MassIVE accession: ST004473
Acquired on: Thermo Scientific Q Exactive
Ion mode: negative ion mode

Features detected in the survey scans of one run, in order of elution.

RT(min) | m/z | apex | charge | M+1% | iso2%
4.24 | 167.983 | 1.1e4 | - | - | -
4.26 | 137.028 | 3.1e4 | - | - | -
4.26 | 223.020 | 2.1e4 | - | - | -
4.26 | 121.021 | 1.2e4 | - | - | -
4.26 | 302.940 | 1.1e4 | - | - | -
4.29 | 112.014 | 2.3e4 | - | - | -
4.29 | 132.982 | 1.3e4 | - | - | -
4.29 | 358.935 | 1.3e4 | - | - | -
4.29 | 189.077 | 1.0e4 | - | - | -
4.31 | 254.961 | 3.2e4 | - | - | -
4.31 | 194.940 | 3.1e4 | - | - | -
4.31 | 133.014 | 2.3e4 | - | - | -
4.31 | 227.005 | 1.9e4 | - | - | -
4.31 | 103.004 | 1.5e4 | - | - | -
4.34 | 246.981 | 2.1e4 | - | - | -
4.34 | 234.976 | 2.0e4 | - | - | -
4.34 | 181.035 | 1.5e4 | - | - | -
4.34 | 123.009 | 1.3e4 | - | - | -
4.34 | 420.856 | 1.2e4 | - | - | -
4.36 | 90.971 | 2.2e4 | - | - | -
4.36 | 114.980 | 1.1e4 | - | - | -
4.39 | 96.985 | 5.6e4 | - | - | -
4.39 | 91.030 | 2.9e4 | - | - | -
4.39 | 149.047 | 2.2e4 | - | - | -
4.39 | 234.981 | 1.2e4 | - | - | -
4.41 | 155.063 | 2.5e4 | - | - | -
4.41 | 295.192 | 1.1e4 | - | - | -
4.44 | 119.058 | 2.4e4 | - | - | -
4.44 | 178.984 | 2.1e4 | - | - | -
4.46 | 201.020 | 3.1e4 | - | - | -
4.46 | 280.958 | 3.0e4 | - | - | -
4.46 | 322.950 | 2.3e4 | - | - | -
4.46 | 89.052 | 1.8e4 | - | - | -
4.46 | 278.997 | 1.2e4 | - | - | -
4.49 | 77.969 | 4.3e4 | - | - | -
4.49 | 362.907 | 2.2e4 | - | - | -
4.49 | 112.090 | 2.2e4 | - | - | -
4.49 | 119.059 | 2.1e4 | - | - | -
4.49 | 398.873 | 1.4e4 | - | - | -
4.49 | 197.994 | 1.2e4 | - | - | -
4.49 | 548.016 | 1.1e4 | - | - | -
4.51 | 121.014 | 5.9e4 | - | - | -
4.51 | 304.994 | 2.2e4 | - | - | -
4.51 | 258.976 | 1.1e4 | - | - | -
4.51 | 213.077 | 9.7e3 | - | - | -
4.54 | 155.064 | 2.1e4 | - | - | -
4.54 | 241.181 | 1.0e4 | - | - | -
4.56 | 138.971 | 1.3e4 | - | - | -
4.56 | 142.012 | 1.1e4 | - | - | -
4.56 | 163.113 | 1.0e4 | - | - | -
4.59 | 141.071 | 2.4e4 | - | - | -
4.59 | 239.068 | 1.2e4 | - | - | -
4.59 | 141.067 | 1.1e4 | - | - | -
4.61 | 101.006 | 2.2e4 | - | - | -
4.64 | 294.904 | 1.4e4 | - | - | -
4.64 | 147.093 | 1.2e4 | - | - | -
4.64 | 187.107 | 1.1e4 | - | - | -
4.66 | 87.003 | 3.0e4 | - | - | -
4.66 | 130.041 | 1.7e4 | - | - | -
4.66 | 198.966 | 1.4e4 | - | - | -
4.66 | 166.957 | 1.1e4 | - | - | -
4.66 | 299.914 | 9.4e3 | - | - | -
4.69 | 232.925 | 2.1e4 | - | - | -
4.69 | 227.129 | 1.0e4 | - | - | -
4.71 | 275.936 | 2.1e4 | - | - | -
4.71 | 330.919 | 1.2e4 | - | - | -
4.71 | 137.967 | 1.1e4 | - | - | -
4.71 | 144.965 | 1.1e4 | - | - | -
4.74 | 129.031 | 1.6e4 | - | - | -
4.74 | 180.992 | 1.3e4 | - | - | -
4.74 | 178.934 | 9.7e3 | - | - | -
4.76 | 241.181 | 1.0e4 | - | - | -
4.76 | 114.058 | 9.8e3 | - | - | -
4.79 | 154.941 | 2.5e4 | - | - | -
4.79 | 118.976 | 2.3e4 | - | - | -
4.79 | 244.906 | 1.4e4 | - | - | -
4.79 | 213.077 | 1.3e4 | - | - | -
4.81 | 91.030 | 4.6e4 | - | - | -
4.81 | 221.031 | 1.8e4 | - | - | -
4.81 | 122.036 | 1.6e4 | - | - | -
4.84 | 301.932 | 1.2e4 | - | - | -
4.86 | 112.004 | 1.4e4 | - | - | -
4.89 | 221.994 | 1.1e4 | - | - | -
4.89 | 98.956 | 1.0e4 | - | - | -
4.89 | 379.909 | 9.8e3 | - | - | -
4.91 | 73.049 | 1.1e4 | - | - | -
4.94 | 416.023 | 1.2e4 | - | - | -
4.96 | 94.952 | 6.0e4 | - | - | -
4.96 | 91.030 | 4.4e4 | - | - | -
4.96 | 262.983 | 2.7e4 | - | - | -
4.96 | 149.995 | 1.6e4 | - | - | -
4.96 | 127.051 | 1.5e4 | - | - | -
4.99 | 112.988 | 3.2e4 | - | - | -
4.99 | 199.954 | 1.3e4 | - | - | -
4.99 | 147.021 | 1.3e4 | - | - | -
4.99 | 260.918 | 1.2e4 | - | - | -
5.01 | 244.906 | 1.0e4 | - | - | -
5.04 | 259.921 | 1.9e4 | - | - | -
5.04 | 149.010 | 1.7e4 | - | - | -
5.04 | 124.004 | 1.0e4 | - | - | -
